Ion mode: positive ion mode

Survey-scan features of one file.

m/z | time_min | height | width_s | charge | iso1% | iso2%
444.271 | 4.36 | 1.2e5 | 9 | 1 | 16 | -
354.215 | 4.36 | 4.6e4 | 5 | 2 | 30 | -
244.154 | 4.36 | 3.3e4 | 11 | - | - | -
274.201 | 4.37 | 2.6e5 | 7 | - | - | -
272.270 | 4.37 | 1.8e5 | 7 | 1 | 12 | -
421.147 | 4.37 | 1.4e5 | 7 | 1 | 14 | -
289.071 | 4.37 | 1.4e5 | 9 | 1 | 12 | -
370.113 | 4.37 | 1.1e5 | 7 | 1 | 13 | -
181.049 | 4.37 | 1.0e5 | 5 | - | - | -
405.173 | 4.37 | 9.2e4 | 8 | 1 | 13 | -
513.194 | 4.37 | 5.3e4 | 9 | - | - | -
254.186 | 4.37 | 4.9e4 | 7 | - | - | -
529.168 | 4.37 | 4.7e4 | 9 | - | - | -
449.040 | 4.37 | 4.3e4 | 8 | - | - | -
136.638 | 4.37 | 3.7e4 | 5 | - | - | -
425.066 | 4.37 | 3.2e4 | 8 | - | - | -
291.174 | 4.37 | 3.0e4 | 6 | - | - | -
451.124 | 4.37 | 2.9e4 | 14 | - | - | -
442.228 | 4.37 | 2.8e4 | 9 | - | - | -
179.033 | 4.37 | 2.6e4 | 6 | - | - | -
391.043 | 4.37 | 2.5e4 | 7 | - | - | -
372.129 | 4.39 | 2.8e5 | 8 | 1 | 12 | -
307.177 | 4.39 | 2.2e5 | 8 | 1 | 12 | -
177.055 | 4.39 | 2.1e5 | 9 | 1 | 6 | -
276.181 | 4.39 | 2.1e5 | 8 | 1 | 10 | -
230.175 | 4.39 | 1.7e5 | 7 | 1 | 8 | -
526.249 | 4.39 | 1.1e5 | 6 | 1 | 18 | -
379.100 | 4.39 | 8.8e4 | 7 | 1 | 14 | -
531.205 | 4.39 | 7.7e4 | 8 | 1 | 23 | -
285.158 | 4.39 | 6.8e4 | 12 | 2 | 24 | -
384.223 | 4.39 | 5.9e4 | 7 | - | - | -
547.179 | 4.39 | 5.7e4 | 8 | 1 | 22 | -
761.250 | 4.39 | 5.3e4 | 7 | 1 | 36 | -
395.074 | 4.39 | 4.8e4 | 9 | - | - | -
444.163 | 4.39 | 4.7e4 | 10 | - | - | -
675.319 | 4.39 | 4.2e4 | 7 | - | - | -
428.189 | 4.39 | 3.6e4 | 11 | - | - | -
474.175 | 4.39 | 3.5e4 | 10 | 1 | 30 | -
405.153 | 4.39 | 3.0e4 | 7 | - | - | -
207.065 | 4.41 | 2.3e5 | 7 | 1 | 6 | -
404.155 | 4.41 | 1.1e5 | 8 | - | - | -
425.085 | 4.41 | 1.1e5 | 8 | 1 | 12 | -
225.076 | 4.41 | 9.3e4 | 7 | - | - | -
497.312 | 4.41 | 8.8e4 | 7 | 1 | 26 | -
409.111 | 4.41 | 8.8e4 | 8 | 1 | 17 | -
476.176 | 4.41 | 4.0e4 | 6 | - | - | -
249.160 | 4.41 | 3.0e4 | 6 | - | - | -
547.200 | 4.42 | 2.2e5 | 7 | 1 | 16 | -
563.174 | 4.42 | 1.2e5 | 8 | 1 | 17 | -
387.201 | 4.42 | 6.2e4 | 6 | 1 | 19 | -
404.228 | 4.42 | 6.0e4 | 7 | - | - | -
497.105 | 4.42 | 4.1e4 | 6 | - | - | -
233.591 | 4.42 | 4.1e4 | 5 | - | - | -
481.132 | 4.42 | 3.6e4 | 7 | - | - | -
325.139 | 4.44 | 1.1e5 | 7 | 1 | 13 | -
373.183 | 4.44 | 7.6e4 | 7 | - | - | -
225.149 | 4.44 | 5.7e4 | 8 | - | - | -
337.187 | 4.44 | 4.9e4 | 7 | - | - | -
147.117 | 4.44 | 3.6e4 | 7 | - | - | -
387.162 | 4.44 | 3.4e4 | 8 | - | - | -
382.207 | 4.44 | 3.1e4 | 8 | - | - | -
290.196 | 4.46 | 1.8e5 | 6 | 1 | 8 | -
229.144 | 4.46 | 1.5e5 | 7 | 1 | 7 | -
652.281 | 4.46 | 1.3e5 | 8 | 1 | 32 | -
490.205 | 4.46 | 9.1e4 | 7 | 1 | 22 | -
193.122 | 4.46 | 7.6e4 | 9 | - | - | -
657.236 | 4.46 | 6.7e4 | 6 | 1 | 23 | -
673.210 | 4.46 | 6.4e4 | 7 | 1 | 31 | -
500.195 | 4.46 | 3.6e4 | 8 | - | - | -
415.154 | 4.46 | 3.4e4 | 7 | 1 | 19 | -
318.228 | 4.46 | 3.2e4 | 13 | - | - | -
452.249 | 4.47 | 1.9e5 | 7 | 1 | 17 | -
474.231 | 4.47 | 9.7e4 | 7 | 1 | 17 | -
379.343 | 4.47 | 6.1e4 | 12 | 1 | 23 | -
669.360 | 4.47 | 3.0e4 | 8 | 1 | 32 | -
136.076 | 4.47 | 2.8e4 | 8 | - | - | -
582.276 | 4.49 | 2.6e5 | 11 | 1 | 18 | -
742.212 | 4.49 | 1.9e5 | 7 | 1 | 27 | 6
524.234 | 4.49 | 2.5e4 | 12 | - | - | -
432.280 | 4.51 | 1.6e5 | 7 | 1 | 13 | -
312.228 | 4.51 | 1.1e5 | 10 | 1 | 11 | -
484.200 | 4.51 | 6.3e4 | 6 | 1 | 18 | -
704.312 | 4.51 | 5.0e4 | 7 | 1 | 37 | -
700.281 | 4.51 | 2.9e4 | 11 | 1 | 36 | -
210.095 | 4.52 | 5.8e4 | 6 | - | - | -
550.285 | 4.52 | 2.6e4 | 7 | - | - | -
435.129 | 4.54 | 1.7e5 | 6 | 1 | 19 | -
635.137 | 4.54 | 5.7e4 | 7 | 1 | 27 | -
597.181 | 4.54 | 5.4e4 | 7 | - | - | -
359.170 | 4.54 | 4.4e4 | 8 | 1 | 19 | -
113.964 | 4.54 | 4.2e4 | 48 | - | - | -
619.163 | 4.54 | 3.7e4 | 8 | 1 | 27 | -
477.100 | 4.54 | 3.2e4 | 6 | - | - | -
456.171 | 4.54 | 2.8e4 | 7 | - | - | -
1226.582 | 4.56 | 1.6e5 | 7 | 1 | 66 | -
340.259 | 4.56 | 1.1e5 | 5 | 1 | 11 | -
632.772 | 4.56 | 3.0e4 | 6 | 2 | 47 | -
624.784 | 4.56 | 3.0e4 | 6 | 2 | 64 | -
702.297 | 4.57 | 1.3e5 | 7 | 1 | 32 | -
770.432 | 4.57 | 1.2e5 | 7 | 1 | 37 | -
